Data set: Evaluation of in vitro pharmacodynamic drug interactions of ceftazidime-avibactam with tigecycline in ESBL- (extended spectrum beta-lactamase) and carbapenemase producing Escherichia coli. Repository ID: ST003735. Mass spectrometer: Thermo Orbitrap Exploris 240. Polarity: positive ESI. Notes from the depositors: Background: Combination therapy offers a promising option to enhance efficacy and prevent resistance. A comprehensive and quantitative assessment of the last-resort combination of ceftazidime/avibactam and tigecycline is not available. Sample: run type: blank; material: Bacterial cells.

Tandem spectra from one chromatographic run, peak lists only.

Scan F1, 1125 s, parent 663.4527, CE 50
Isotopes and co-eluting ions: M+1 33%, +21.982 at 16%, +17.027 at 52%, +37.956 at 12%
73.074	26
90.055	23
327.077	88
336.113	28
383.140	36
439.203	42
495.268	100
551.335	34

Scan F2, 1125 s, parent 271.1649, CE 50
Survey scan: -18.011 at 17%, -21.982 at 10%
55.254	56
59.766	51
62.156	53
68.989	53
70.065	59
93.639	53
94.605	65
225.655	54
228.409	100
269.131	54

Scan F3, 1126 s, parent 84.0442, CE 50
56.049	54
84.044	100

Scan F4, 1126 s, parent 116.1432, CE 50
70.065	100
74.097	1

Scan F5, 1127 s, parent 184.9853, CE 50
42.659	90
50.387	100

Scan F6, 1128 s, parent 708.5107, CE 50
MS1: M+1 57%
155.829	93
212.905	92
247.016	97
495.269	100
567.795	86

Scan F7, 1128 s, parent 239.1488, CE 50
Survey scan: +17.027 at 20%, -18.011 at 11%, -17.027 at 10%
50.502	8
57.189	9
109.737	8
118.874	10
159.843	9
181.490	8
214.386	9
228.417	100

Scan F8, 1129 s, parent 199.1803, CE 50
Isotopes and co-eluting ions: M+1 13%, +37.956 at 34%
72.921	84
74.097	100
79.475	68
79.484	85

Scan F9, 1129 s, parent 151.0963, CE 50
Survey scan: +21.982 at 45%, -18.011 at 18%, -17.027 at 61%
40.181	100
68.329	90
71.305	99

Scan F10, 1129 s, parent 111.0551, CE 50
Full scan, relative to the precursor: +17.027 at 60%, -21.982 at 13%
83.848	52
92.853	50
111.055	100

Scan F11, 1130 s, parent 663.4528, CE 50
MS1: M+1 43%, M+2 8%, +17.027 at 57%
90.953	27
313.989	24
327.079	98
383.139	53
439.198	54
495.267	100
507.974	27

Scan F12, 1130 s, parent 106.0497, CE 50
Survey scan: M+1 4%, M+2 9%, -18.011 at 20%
60.044	100

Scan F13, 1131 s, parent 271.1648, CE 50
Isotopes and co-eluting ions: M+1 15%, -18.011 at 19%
67.363	21
86.506	23
94.630	22
139.114	24
208.330	21
228.406	100

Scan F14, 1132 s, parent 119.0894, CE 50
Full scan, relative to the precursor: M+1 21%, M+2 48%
42.044	100
42.652	87
52.530	83
74.257	81
76.708	79
81.563	79

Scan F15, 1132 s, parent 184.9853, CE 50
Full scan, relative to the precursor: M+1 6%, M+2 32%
52.955	100
63.316	88
71.421	78
71.792	88
76.254	100
141.878	82

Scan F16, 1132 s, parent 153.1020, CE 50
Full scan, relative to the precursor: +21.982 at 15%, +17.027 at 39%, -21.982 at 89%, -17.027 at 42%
56.589	79
89.093	87
95.996	86
126.808	86
153.102	100

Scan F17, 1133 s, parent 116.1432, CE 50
70.065	100
74.096	1
116.143	1

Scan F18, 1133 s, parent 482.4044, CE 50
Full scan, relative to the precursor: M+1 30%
53.539	12
55.611	11
63.620	12
78.695	12
81.791	13
157.930	11
178.144	13
228.399	53
228.431	100
353.010	12

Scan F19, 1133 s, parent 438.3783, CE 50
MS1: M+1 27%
50.858	44
53.807	39
56.632	44
59.043	42
68.218	41
83.209	42
114.893	38
132.189	45
181.875	43
228.419	100

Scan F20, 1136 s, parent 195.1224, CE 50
45.033	54
70.004	42
70.065	100
84.045	49
87.102	45
143.910	45

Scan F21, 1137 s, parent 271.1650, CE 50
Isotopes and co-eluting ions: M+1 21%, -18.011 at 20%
55.601	17
68.692	16
70.065	18
76.563	19
81.693	16
112.075	21
121.670	16
157.181	18
228.427	100

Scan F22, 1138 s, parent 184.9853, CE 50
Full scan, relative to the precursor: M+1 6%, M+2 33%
54.205	92
58.293	91
94.598	89
98.490	94
120.292	100

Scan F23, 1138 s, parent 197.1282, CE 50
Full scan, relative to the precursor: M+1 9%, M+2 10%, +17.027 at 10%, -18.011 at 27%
106.024	100

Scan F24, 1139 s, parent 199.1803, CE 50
50.064	69
97.264	100
118.353	72

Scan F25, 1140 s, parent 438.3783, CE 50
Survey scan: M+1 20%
56.803	70
62.737	69
94.708	73
115.055	85
126.275	66
161.821	75
228.407	100
231.994	67

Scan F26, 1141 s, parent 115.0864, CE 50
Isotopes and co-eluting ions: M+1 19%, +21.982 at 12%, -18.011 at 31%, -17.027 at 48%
42.740	13
42.784	14
48.549	14
52.920	13
53.865	13
58.192	14
70.065	100
74.500	13
79.433	14
82.803	14
91.721	13
97.408	13

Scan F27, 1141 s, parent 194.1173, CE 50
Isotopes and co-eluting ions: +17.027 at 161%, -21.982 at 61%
46.127	91
50.417	84
57.033	98
63.386	81
101.337	100
135.044	88
194.116	82

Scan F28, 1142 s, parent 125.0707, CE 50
48.078	33
48.152	34
51.786	32
59.565	34
68.052	32
72.481	33
84.533	37
86.229	33
100.557	40
125.071	100

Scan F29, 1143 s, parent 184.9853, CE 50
48.430	100
139.550	81

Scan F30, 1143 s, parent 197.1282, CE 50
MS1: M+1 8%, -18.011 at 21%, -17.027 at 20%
50.011	53
84.044	100
84.065	54
197.131	68

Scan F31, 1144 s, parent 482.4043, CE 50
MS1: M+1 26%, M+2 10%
70.267	26
79.476	27
85.577	27
96.186	34
210.104	29
210.550	31
228.430	100
297.807	30

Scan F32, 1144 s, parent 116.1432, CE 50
70.065	100
74.096	2
116.143	1

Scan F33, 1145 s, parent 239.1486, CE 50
92.199	17
228.411	100

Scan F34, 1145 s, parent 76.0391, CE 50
76.039	100
76.094	70

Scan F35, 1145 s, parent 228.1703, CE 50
52.388	100

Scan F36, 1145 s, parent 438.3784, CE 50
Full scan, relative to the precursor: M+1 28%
68.060	85
88.100	84
94.952	95
99.016	86
203.059	78
301.047	90
397.340	100

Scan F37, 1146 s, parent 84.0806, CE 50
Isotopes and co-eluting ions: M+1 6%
56.049	40
84.081	100

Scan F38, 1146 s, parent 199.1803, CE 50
47.472	91
52.779	86
74.096	100

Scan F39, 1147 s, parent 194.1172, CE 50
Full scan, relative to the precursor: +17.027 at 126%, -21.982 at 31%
73.816	48
86.249	49
107.121	45
114.795	49
135.044	100
141.876	43

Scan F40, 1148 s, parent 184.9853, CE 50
50.366	70
54.366	79
63.914	76
67.936	80
82.235	87
86.534	76
94.647	78
95.680	74
161.723	100
178.799	74

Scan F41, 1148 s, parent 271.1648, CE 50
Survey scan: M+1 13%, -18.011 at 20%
70.065	47
228.419	100
240.389	33

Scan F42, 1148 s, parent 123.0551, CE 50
76.015	35
123.055	100

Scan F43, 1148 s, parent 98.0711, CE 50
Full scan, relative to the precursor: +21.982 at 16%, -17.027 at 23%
45.771	16
61.141	17
70.563	18
98.071	100

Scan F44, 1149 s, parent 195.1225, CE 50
44.276	66
45.034	69
45.951	61
47.816	64
70.065	100
78.295	68
89.270	62
128.240	67
146.455	81

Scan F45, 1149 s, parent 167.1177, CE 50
53.946	57
111.008	61
115.050	53
121.084	100

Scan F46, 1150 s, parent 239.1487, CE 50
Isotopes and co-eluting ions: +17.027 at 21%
51.347	23
53.789	24
93.998	21
145.938	24
166.145	27
228.401	69
228.433	100

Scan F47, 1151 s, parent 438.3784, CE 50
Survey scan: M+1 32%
64.892	97
179.233	98
226.157	98
411.430	100

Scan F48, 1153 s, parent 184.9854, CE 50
53.797	100
69.354	95
86.558	95
141.729	83

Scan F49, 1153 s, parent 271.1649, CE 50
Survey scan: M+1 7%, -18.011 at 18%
70.065	100
85.927	83
88.083	78
159.115	81

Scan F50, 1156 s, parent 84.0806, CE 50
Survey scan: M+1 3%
56.049	22
84.081	100

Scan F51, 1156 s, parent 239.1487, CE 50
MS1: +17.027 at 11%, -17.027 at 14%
63.565	17
66.591	15
74.611	16
79.564	15
92.795	17
96.978	16
97.543	17
204.007	14
228.417	100
